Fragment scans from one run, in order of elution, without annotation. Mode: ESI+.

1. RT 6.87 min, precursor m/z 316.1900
mass	RelativeIntensity
316.1895	999
123.0439	870
131.0483	213
157.1019	188
163.0759	149
163.0388	143
171.1116	133
245.1174	126
161.0615	124
157.0650	117
103.0514	116
124.0782	115
132.0516	108
262.1851	107
233.1204	104
117.0727	100
183.0785	100
149.0961	97
203.1073	97
146.1019	96
147.0453	96
71.9960	88

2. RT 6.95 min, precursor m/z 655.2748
mass	RelativeIntensity
655.2747	999
596.2645	37
180.1015	36
168.1008	33
653.4297	32
597.2647	27
357.1873	27
653.3657	22
346.1403	22
135.1162	20
652.4022	20
563.2415	19
328.1275	19
361.0899	18
347.1198	17
108.0753	17
187.1415	17
313.1379	16
387.2106	15
126.0957	15
293.1849	15
363.2048	14

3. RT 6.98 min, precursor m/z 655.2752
mass	RelativeIntensity
655.2711	999
180.0992	113
596.2650	58
653.4030	58
123.1185	54
126.0898	52
241.0901	50
227.0904	44
168.0982	43
183.1493	41
287.1240	40
429.2390	40
303.1624	40
387.1686	40
573.3007	40
279.1638	39
237.1526	38
325.1563	38
202.0906	38
181.1042	37
420.2267	37
109.1026	35

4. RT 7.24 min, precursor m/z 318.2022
mass	RelativeIntensity
123.0446	999
318.2023	356
149.0588	318
283.2425	307
203.1034	294
175.0741	267
133.1005	244
183.0782	230
201.1562	194
119.0827	181
163.0754	169
147.0735	166
135.1152	164
147.1252	163
181.1054	160
201.1017	158
107.0825	152
175.1442	146
106.0759	143
217.1187	143
260.1033	143
227.1104	140

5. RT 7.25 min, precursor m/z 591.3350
mass	RelativeIntensity
180.0998	999
470.2607	388
388.2219	267
591.3358	249
301.1558	208
299.1749	204
144.0980	196
166.0821	186
345.1810	181
303.1679	166
181.0999	158
347.1479	134
145.1029	131
204.1180	123
302.1663	123
299.0565	118
343.1611	116
345.1268	114
132.0147	112
344.1722	107
327.1734	102
469.2443	101

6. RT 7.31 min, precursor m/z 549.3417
mass	RelativeIntensity
180.1011	999
257.1634	395
134.0963	175
181.1040	126
258.1673	85
132.0808	45
300.1791	39
299.1727	34
124.0759	32
255.1483	31
126.0905	30
305.1844	28
424.2528	26
547.3484	25
120.0797	25
150.0892	23
133.0874	22
245.1603	22

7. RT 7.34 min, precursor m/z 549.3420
mass	RelativeIntensity
180.1010	999
257.1626	426
134.0954	276
181.1030	160
258.1657	76
255.1416	56
126.0899	46
424.2596	44
299.1748	42
132.0797	40
138.0882	31
547.3533	31
133.0869	30
305.1899	29
150.0903	28
124.0777	28
300.1813	26
108.0821	26
301.1849	22
135.0993	21

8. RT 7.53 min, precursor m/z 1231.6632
mass	RelativeIntensity
635.3116	999
1231.6686	592
510.2242	443
636.3149	373
456.2159	155
511.2279	134
637.3146	132
367.1514	87
331.1356	75
633.2947	73
349.1424	70
457.2148	61
385.1409	47
634.2984	45
180.0989	45
155.0694	38
512.2355	37
1229.6648	36
927.4659	33
928.4949	26
305.1804	25
619.3373	25

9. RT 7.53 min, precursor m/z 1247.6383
mass	RelativeIntensity
651.2838	999
652.2861	460
653.2861	194
649.2816	112
650.2825	67
654.2836	51
155.0682	47
1247.6359	35
526.1889	34
180.0998	30
305.1799	30
472.1876	29
173.0802	25
655.2797	23
525.1930	21

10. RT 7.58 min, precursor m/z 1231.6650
mass	RelativeIntensity
635.3115	999
1231.6610	550
510.2257	465
636.3143	410
511.2317	197
349.1398	172
456.2148	160
367.1529	147
180.1017	121
633.2965	106
155.0680	100
637.3112	91
1229.6561	87
331.1349	79
204.0843	77
136.0792	71
199.0937	69
634.2913	65
635.4064	62
508.2140	60
457.2205	60
173.0812	55

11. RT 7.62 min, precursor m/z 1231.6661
mass	RelativeIntensity
635.3152	999
1231.6581	697
636.3111	470
510.2249	373
155.0714	230
456.2126	213
511.2310	211
349.1459	162
367.1504	148
205.1019	116
633.2979	112
381.1638	109
213.1117	103
180.1018	97
206.1113	97
928.4995	89
637.3253	86
305.1781	85
635.4023	83
511.3356	82
138.0535	80
939.5149	78

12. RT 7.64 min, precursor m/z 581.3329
mass	RelativeIntensity
581.3303	999
180.1007	123
579.3261	97
168.1001	92
523.3236	87
253.1246	86
301.1578	84
256.2232	81
564.3217	78
95.0863	77
200.0627	74
255.2023	74
256.1458	74
293.1967	74
250.1652	72
259.1440	72
257.1659	71
563.3214	71
121.1052	69
301.1250	67
415.2267	65
155.1155	64

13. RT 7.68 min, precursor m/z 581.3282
mass	RelativeIntensity
581.3271	999
180.1034	150
579.3177	124
421.2433	95
200.0701	89
253.1474	87
162.1106	87
345.1478	85
440.2769	83
521.3032	82
287.1496	81
294.1836	75
564.2988	73
530.3149	72
95.0979	70
546.3248	70
89.0225	69
203.1890	69
505.1158	69
517.2897	69
547.2800	69
422.2469	67

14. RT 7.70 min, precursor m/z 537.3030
mass	RelativeIntensity
537.3000	999
535.2891	377
168.1029	115
180.0983	109
412.1891	107
535.4027	104
519.2828	93
479.3081	92
187.1510	74
411.2071	68
435.2047	67
321.0781	64
264.1670	63
477.2802	62
449.2534	62
412.1312	61
450.2804	61
448.2287	60
218.0373	60
357.2779	59
520.3086	57
145.0954	55

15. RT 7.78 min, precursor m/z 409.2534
mass	RelativeIntensity
409.2552	999
357.2800	906
136.1193	455
247.1685	428
109.0999	386
358.2799	345
161.1297	339
133.1012	321
261.1784	305
108.0836	301
189.1619	300
339.2701	298
175.1460	250
340.2725	242
201.1632	238
147.1143	236
119.0829	221
163.1472	221
321.2537	219
135.1154	217
215.1853	211
221.1588	209

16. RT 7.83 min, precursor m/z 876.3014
mass	RelativeIntensity
487.3016	999
373.2753	923
391.2870	747
485.2886	549
355.2617	537
489.3013	523
489.3492	452
309.2482	378
276.1046	324
337.2489	321
486.2856	319
836.4650	302
305.1812	300
374.2715	300
126.0561	298
102.0515	287
583.2517	284
487.2337	276
488.1948	274
467.2377	263
163.0608	254
301.1458	250

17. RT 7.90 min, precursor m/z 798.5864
mass	RelativeIntensity
391.2846	999
373.2733	827
413.2657	423
355.2621	408
392.2873	228
374.2751	200
309.2566	191
337.2530	116
356.2630	96
605.4001	84
310.2604	78
605.8979	71
410.2588	60
409.1720	58
393.2930	45
414.2718	44
409.2532	43
408.3140	42
410.7605	42
401.2508	34
338.2550	29
405.2164	28

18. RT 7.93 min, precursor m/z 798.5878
mass	RelativeIntensity
391.2835	999
373.2734	883
413.2657	556
355.2628	468
392.2856	278
374.2766	259
309.2586	232
409.1764	91
605.9033	82
356.2686	79
605.3895	79
337.2509	58
357.2696	57
410.2607	57
375.2855	56
393.2924	54
410.7544	46
401.2531	44
338.2578	40
215.1809	39
310.2610	38
363.2506	38

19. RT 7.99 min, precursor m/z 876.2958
mass	RelativeIntensity
180.0995	999
587.2023	714
276.1037	700
487.3084	603
489.2966	581
487.2623	574
391.2848	529
371.2593	515
126.0543	444
299.1386	403
488.2546	354
305.1795	351
447.1429	349
485.2998	344
488.2866	330
593.3079	320
145.1051	318
309.2608	316
163.0582	306
411.2578	301
489.3297	278
258.1024	261

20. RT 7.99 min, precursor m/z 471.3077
mass	RelativeIntensity
471.3083	999
445.2201	275
175.1462	259
413.2682	225
411.2520	176
165.0904	158
217.1665	141
173.1325	137
185.1216	137
169.0961	131
171.1143	129
131.0854	125
423.0858	121
145.1053	116
149.1317	114
233.1503	113
348.1367	113
353.2805	113
446.2323	113
311.1198	112
119.0847	110
227.1753	108

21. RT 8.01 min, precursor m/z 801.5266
mass	RelativeIntensity
411.2510	999
413.2658	790
412.2536	297
414.2690	227
415.2696	42
391.2800	34
373.2711	33
431.2741	30
392.2913	25
355.2651	21

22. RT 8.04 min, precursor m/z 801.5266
mass	RelativeIntensity
413.2657	999
411.2509	484
414.2714	257
412.2538	158
391.2838	78
373.2717	73
431.2808	41
392.2865	38
374.2800	32
437.1895	28
355.2637	28
415.2697	27
309.2560	23
356.2621	21

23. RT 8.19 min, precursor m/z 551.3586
mass	RelativeIntensity
180.1018	999
136.1119	305
181.1059	150
259.1223	128
259.1775	122
303.1651	108
300.1870	67
126.0915	54
137.1127	54
315.1646	48
424.2641	48
425.2549	47
511.3399	44
260.1970	43
305.1882	40
257.1564	38
549.2786	38
120.0795	36
259.2267	36
302.1956	34
164.0729	32
503.2737	32

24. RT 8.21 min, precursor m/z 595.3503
mass	RelativeIntensity
180.1023	999
345.1808	247
470.2613	167
595.3449	139
471.2685	138
181.1029	84
257.1649	56
303.1755	55
305.1873	50
344.1685	48
119.0828	47
121.0898	43
136.1144	37
246.1202	36
257.1239	35
138.0918	34
245.1140	34
182.0741	34
346.1852	34
592.4460	30
344.2238	29
306.2161	28

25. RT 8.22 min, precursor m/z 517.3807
mass	RelativeIntensity
517.3835	999
515.3624	133
487.3783	107
488.3714	87
180.1013	69
189.1650	68
277.1811	61
261.1520	59
150.0990	49
423.1628	48
471.2983	48
199.1006	45
497.2817	44
243.1600	43
371.2654	43
465.2612	43
171.0989	41
132.0016	39
155.1007	39
201.1852	37
207.1352	37
340.7690	37

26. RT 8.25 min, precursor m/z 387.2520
mass	RelativeIntensity
387.2489	999
133.0987	299
325.2515	207
147.1169	197
161.1344	163
213.1579	156
185.1352	147
149.0611	136
203.1391	135
255.1703	132
201.1613	131
197.1283	121
253.1896	121
307.2425	121
313.2192	121
309.1038	114
353.2484	113
187.1474	106
335.2358	101
238.1432	100
385.2407	100
79.0083	98

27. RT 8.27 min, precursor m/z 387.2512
mass	RelativeIntensity
387.2484	999
147.1147	163
201.1664	163
145.0993	151
307.2414	134
133.1043	119
325.2476	110
119.0860	108
369.2499	106
175.1492	94
157.0999	92
237.1320	90
199.1452	89
173.1291	87
167.1542	85
313.2132	80
149.0971	78
122.0675	77
155.9759	75
371.2628	74
159.1156	73
240.1813	73

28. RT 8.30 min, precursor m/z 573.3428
mass	RelativeIntensity
202.0820	999
315.1674	942
327.1666	486
573.3412	340
148.0735	328
146.0588	234
281.1609	201
162.1104	158
316.1740	156
203.0865	150
313.1535	115
448.2634	101
168.1011	83
325.1488	76
282.1437	67
283.1771	65
323.1707	64
269.1637	63
563.2704	63
159.1210	61
327.2277	61
328.1671	59

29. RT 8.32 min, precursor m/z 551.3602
mass	RelativeIntensity
180.1017	999
136.1121	567
259.1799	360
181.1043	149
426.2735	129
301.1905	88
137.1143	64
260.1812	57
124.0756	48
427.2767	37
303.1671	36
302.1978	31
134.0974	30
305.1835	28
182.1055	26
121.0897	25
126.0908	25
122.0978	22

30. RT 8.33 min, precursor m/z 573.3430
mass	RelativeIntensity
315.1671	999
202.0828	957
573.3430	385
281.1611	324
327.1694	313
148.0733	245
203.0853	160
316.1707	160
328.1715	128
146.0564	106
448.2532	97
168.0982	74
269.1581	74
323.1776	71
307.1221	71
270.1673	70
103.0380	68
571.2759	65
571.3222	63
204.0862	61
162.1137	60
317.1714	57

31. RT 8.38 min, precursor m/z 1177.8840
mass	RelativeIntensity
357.2833	999
358.2836	684
375.2902	450
785.5959	272
786.5969	166
339.2686	125
376.2930	94
359.2854	65
767.5807	45
393.3004	41
340.2720	39
787.5975	35
768.5850	24
357.9006	24
243.2107	23
195.1370	21

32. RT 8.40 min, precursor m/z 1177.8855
mass	RelativeIntensity
357.2832	999
358.2838	601
375.2902	355
785.5953	226
339.2691	125
786.5980	107
376.2928	86
359.2860	63
767.5805	39
393.2990	39
340.2717	30
357.9008	25
787.5995	23
215.1792	21

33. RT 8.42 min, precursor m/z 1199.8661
mass	RelativeIntensity
415.2825	999
416.2860	286
807.5745	164
433.2920	129
808.5779	83
434.2975	51
417.2880	43
413.2682	36
809.5814	35

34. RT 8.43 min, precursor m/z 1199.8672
mass	RelativeIntensity
415.2822	999
416.2855	294
413.2664	194
807.5734	149
433.2930	133
808.5810	89
414.2686	72
417.2891	50
434.2949	43
809.5768	26

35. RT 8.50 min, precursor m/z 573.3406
mass	RelativeIntensity
202.0834	999
315.1669	898
327.1666	414
573.3381	242
148.0731	213
316.1697	173
146.0577	172
328.1713	160
281.1589	116
203.0855	104
283.1793	52
448.2560	49
269.1623	48
323.1772	46
329.1733	36
282.1635	34
357.2760	33
315.2307	32
184.0752	27
449.2612	27
149.0742	26
136.1106	24

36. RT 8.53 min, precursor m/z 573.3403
mass	RelativeIntensity
202.0830	999
315.1670	934
327.1673	487
146.0558	218
148.0727	214
573.3475	200
203.0853	159
316.1714	138
281.1627	130
269.1647	103
328.1700	96
357.2772	92
448.2581	77
283.1755	63
323.1677	48
184.0730	48
381.1966	47
317.1714	45
555.3936	45
449.2681	44
187.1444	43
135.1163	43

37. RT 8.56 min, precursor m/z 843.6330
mass	RelativeIntensity
397.3084	999
415.3192	539
398.3112	245
416.3216	192
357.2747	179
257.1642	74
413.3036	72
399.3163	67
379.2933	65
180.1007	59
395.2979	50
213.1638	50
448.2608	46
227.1796	44
241.1939	42
199.1447	40
358.2821	38
289.2137	35
449.2897	34
255.2061	33
417.3251	32
339.2643	31

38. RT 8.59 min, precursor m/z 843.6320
mass	RelativeIntensity
397.3089	999
415.3189	503
398.3147	354
416.3244	261
413.3004	176
357.2795	171
257.1636	131
395.2974	131
449.2838	127
448.2447	121
180.1008	111
417.3303	95
398.3726	67
358.2755	66
129.1024	65
451.2992	63
245.1658	62
255.1445	60
305.1840	60
181.0996	59
383.3410	58
549.3449	57

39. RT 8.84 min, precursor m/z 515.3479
mass	RelativeIntensity
513.3534	999
180.0986	515
276.1895	440
259.1219	393
349.2719	361
351.2487	349
429.3503	345
161.9776	337
287.0906	329
299.1434	329
262.0644	321
476.3465	317
184.0732	301
245.9944	297
371.0346	297
428.4283	297
495.3357	294
121.1180	289
373.2664	289
95.0861	286
165.0940	286
328.1255	286

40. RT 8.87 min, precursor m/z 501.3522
mass	RelativeIntensity
501.3503	999
499.3655	579
180.0983	169
264.1085	165
133.0998	164
171.1089	149
245.1286	149
337.2601	149
143.0899	140
123.1191	134
253.1583	130
484.3757	121
499.4564	110
485.3557	108
131.0830	106
137.1419	102
150.0914	100
218.0368	100
351.1236	100
273.1719	97
352.2008	97
111.0442	96

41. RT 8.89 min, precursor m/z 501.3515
mass	RelativeIntensity
501.3494	999
499.3673	356
149.0941	190
337.2742	142
180.1091	137
199.1064	137
254.1828	122
498.3648	111
220.8429	110
317.1766	110
169.1126	106
122.0956	104
171.1230	103
260.1404	103
217.1337	100
109.0445	99
259.1654	99
157.1044	96
210.0831	96
241.1827	96
481.3707	96
159.0412	93

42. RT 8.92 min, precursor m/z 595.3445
mass	RelativeIntensity
180.1012	999
595.3481	243
345.1793	241
470.2604	224
126.0905	104
166.0863	95
471.2661	90
181.1010	85
306.1836	76
305.1779	71
470.3325	58
120.0746	57
428.2305	57
203.1290	55
297.1599	54
303.1638	54
307.8039	53
145.0990	52
343.2234	52
351.2499	52
293.1951	51
574.4435	50

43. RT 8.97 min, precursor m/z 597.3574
mass	RelativeIntensity
180.0994	999
470.2643	204
595.3489	162
345.1771	142
181.1011	131
471.2605	98
303.1691	97
126.0940	85
166.0875	67
472.2732	56
305.1862	55
346.1836	52
472.2247	51
301.1478	50
300.1172	47
368.2710	47
183.1975	47
595.4460	47
358.2017	46
420.2138	46
553.4569	46
127.0739	45

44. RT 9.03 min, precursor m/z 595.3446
mass	RelativeIntensity
180.0999	999
595.3526	322
470.2573	270
345.1766	227
471.2670	158
346.1820	146
181.1044	145
344.1832	118
168.1018	117
126.0905	113
299.1438	110
183.0980	108
299.1591	99
255.7250	83
219.1693	80
424.1062	79
125.0608	76
180.1327	76
183.1410	76
592.3960	76
177.1518	75
469.1972	75

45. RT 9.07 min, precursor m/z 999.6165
mass	RelativeIntensity
437.3020	999
191.1759	718
235.1325	575
481.2955	510
439.3171	496
203.1783	411
419.2912	398
453.3000	391
201.1620	376
189.1623	356
455.3168	352
438.3029	336
435.2878	308
391.2990	304
247.1640	290
187.1460	285
411.3257	266
233.1513	240
191.1424	233
483.3018	217
457.3264	209
173.1305	192

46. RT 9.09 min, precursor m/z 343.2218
mass	RelativeIntensity
343.2217	999
111.0451	151
171.1121	142
250.0320	105
77.9548	103
155.0801	103
296.0742	102
230.1488	100
105.0323	94
132.0146	85
195.1209	85
131.0873	84
151.0933	84
218.7883	83
249.1906	83
109.1036	82
163.0657	82
265.1102	82
168.0773	80
173.0903	80
213.1680	80
165.0093	79

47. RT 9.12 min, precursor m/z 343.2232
mass	RelativeIntensity
343.2193	999
221.1328	140
109.1047	139
193.1687	118
171.1158	107
337.1887	94
108.1042	91
129.0603	91
150.1059	90
175.1426	90
283.1333	90
202.0284	86
145.0735	85
170.9944	85
151.1109	83
181.0464	83
285.1034	83
149.0605	82
191.1105	82
146.0664	81
207.0545	81
147.1181	79

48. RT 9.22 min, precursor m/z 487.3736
mass	RelativeIntensity
487.3776	999
119.0835	248
133.0722	203
335.2704	192
243.1781	187
95.0900	180
145.0641	174
105.0692	165
431.2514	161
233.1491	154
411.2001	154
410.2467	150
197.1062	149
205.0886	143
469.3197	141
423.7100	138
119.0510	136
485.3534	136
225.0426	134
134.1015	132
338.2447	132
141.0793	130

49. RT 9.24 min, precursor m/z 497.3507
mass	RelativeIntensity
497.3546	999
184.0685	773
121.0968	522
165.0887	438
495.3141	360
205.1597	335
131.0819	311
119.0825	293
495.3469	286
106.0495	282
338.3031	279
481.3761	279
177.0859	272
223.1857	268
213.2265	265
345.1117	265
438.7800	261
143.0671	258
328.2227	258
379.1846	254
213.0960	251
403.3469	251

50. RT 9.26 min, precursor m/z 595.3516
mass	RelativeIntensity
180.0997	999
470.2569	409
345.1743	220
343.2157	216
471.2664	155
285.1103	121
99.9597	108
593.3554	106
357.2585	101
182.1038	100
437.2303	99
166.0856	97
126.0927	96
538.2718	92
313.1658	90
472.2738	90
349.2382	89
156.1169	86
437.2611	86
344.1644	85
490.2422	84
127.0181	83

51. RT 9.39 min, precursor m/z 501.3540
mass	RelativeIntensity
501.3554	999
499.3701	227
335.2555	107
175.1414	75
201.1194	72
192.1049	65
123.0791	63
187.1465	60
445.2842	58
264.2630	56
317.2949	54
483.3157	52
385.2460	51
145.0996	49
322.0750	48
223.1288	47
336.2289	46
363.1353	45
117.0702	44
157.0941	44
191.1723	44
184.0789	43

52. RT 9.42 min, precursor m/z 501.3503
mass	RelativeIntensity
501.3510	999
499.3681	467
166.0860	113
457.3189	67
243.2022	66
469.3671	66
313.1445	64
137.0962	60
315.1880	59
309.1474	58
499.5048	57
122.0752	57
185.1271	57
201.1193	57
175.0756	55
133.1223	54
203.1371	54
302.1520	54
337.0566	54
441.3058	54
126.0609	53
109.9386	53

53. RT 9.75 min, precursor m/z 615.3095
mass	RelativeIntensity
317.2053	999
315.1635	969
202.0820	700
318.2065	336
327.1675	280
321.2432	261
293.2109	247
140.0690	243
148.0724	241
319.2162	229
343.2228	222
313.1429	217
316.1690	200
203.0756	196
321.1869	191
320.2551	168
174.9888	157
314.1619	150
245.1634	143
306.9425	140
445.2899	135
433.2958	131

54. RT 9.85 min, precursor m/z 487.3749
mass	RelativeIntensity
487.3741	999
485.3571	168
485.3017	110
247.1745	98
175.1524	87
485.8072	86
149.0922	83
168.0978	80
167.0640	79
161.1330	78
469.3204	78
214.1100	67
201.1666	65
421.0547	61
145.1054	60
315.1784	60
289.6968	58
187.0369	57
279.1110	56
371.2379	55
91.0575	54
219.1390	54

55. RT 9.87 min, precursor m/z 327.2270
mass	RelativeIntensity
327.2278	999
107.0867	185
177.1621	181
121.0994	178
135.1162	135
138.1319	132
164.1437	126
151.1086	118
159.1185	116
240.1283	114
165.1273	104
291.3094	103
325.2658	103
195.0909	101
105.0652	100
199.0225	100
201.1622	100
247.9657	100
139.1078	98
245.1736	98
263.2049	98
253.2617	96

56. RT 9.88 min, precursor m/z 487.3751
mass	RelativeIntensity
487.3762	999
485.2950	357
485.3635	172
485.7806	127
321.2757	119
451.2072	113
173.2137	94
241.1905	92
376.2719	92
375.1794	90
438.1725	90
415.2584	89
215.1379	85
273.2265	85
209.1106	83
219.1213	83
484.7390	82
149.1027	81
152.1440	81
245.1255	81
291.1601	81
262.0967	79

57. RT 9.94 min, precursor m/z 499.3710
mass	RelativeIntensity
499.3710	999
497.3568	297
275.1508	163
469.3639	140
497.3073	114
257.1407	109
451.2660	101
239.1321	86
347.2482	86
470.3685	81
337.2600	80
255.1011	75
483.3190	75
429.2768	71
317.1667	69
278.2193	65
496.3006	65
181.0846	64
291.1324	63
433.2997	62
415.2381	60
169.0822	58

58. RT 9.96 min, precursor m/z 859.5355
mass	RelativeIntensity
859.5366	999
487.3698	96
133.0858	82
855.5853	73
443.3370	65
505.3468	64
359.2953	60
433.2616	57
481.3585	55
149.0877	53
455.3509	53
441.3430	51
147.1181	50
277.2143	48
485.3062	48
438.1221	46
483.3857	46
857.5475	45
504.3241	43
275.1464	42
485.3907	42
441.2731	41

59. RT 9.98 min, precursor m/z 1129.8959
mass	RelativeIntensity
359.2953	999
360.2973	220
341.2833	126
323.2725	43
342.2857	35
209.1526	32
361.2994	31
249.1844	29
195.1371	29
149.1319	29
163.1473	28
177.1631	27
223.1681	27
263.2000	25
245.2252	24
169.1213	22

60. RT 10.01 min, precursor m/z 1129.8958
mass	RelativeIntensity
359.2954	999
360.2971	211
341.2830	116
323.2714	38
195.1368	35
342.2864	34
249.1838	32
263.1998	31
177.1625	31
223.1685	29
149.1315	29
169.1216	28
361.2999	28
209.1526	27
163.1474	26
191.1780	24
245.2249	23
237.1839	22

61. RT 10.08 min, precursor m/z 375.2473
mass	RelativeIntensity
375.2483	999
149.0934	260
195.1406	202
199.1504	169
355.2599	148
163.1540	141
213.1653	141
357.2756	140
76.0225	138
98.9783	138
271.0991	138
293.2357	127
189.1370	125
234.0708	124
318.2235	124
149.1283	122
109.0652	119
201.1224	119
249.1060	115
82.9843	113
133.1028	113
147.1156	113

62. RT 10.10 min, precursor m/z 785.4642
mass	RelativeIntensity
785.4629	999
357.2788	31
103.0381	31
359.2987	30
487.2374	25
371.2971	23
355.2565	23
727.4584	21
407.1903	21
487.3499	19
747.1140	19
415.6912	19
147.1216	18
163.1046	18
177.1201	17
375.2448	17
375.2810	17
236.2197	17
351.3044	17
410.2241	17
263.1625	17
211.1502	16

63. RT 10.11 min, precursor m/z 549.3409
mass	RelativeIntensity
257.1631	999
258.1662	186
180.1001	156
229.1687	52
181.1028	26
259.1672	24

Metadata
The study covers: Homo sapiens, Rattus norvegicus
MS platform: maXis
Preparation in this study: Stool extracts, C18 reversed-phase UHPLC, Bruker maXis Impact QTOF, positive polarity LC-MS/MS.
Material: stool
Method: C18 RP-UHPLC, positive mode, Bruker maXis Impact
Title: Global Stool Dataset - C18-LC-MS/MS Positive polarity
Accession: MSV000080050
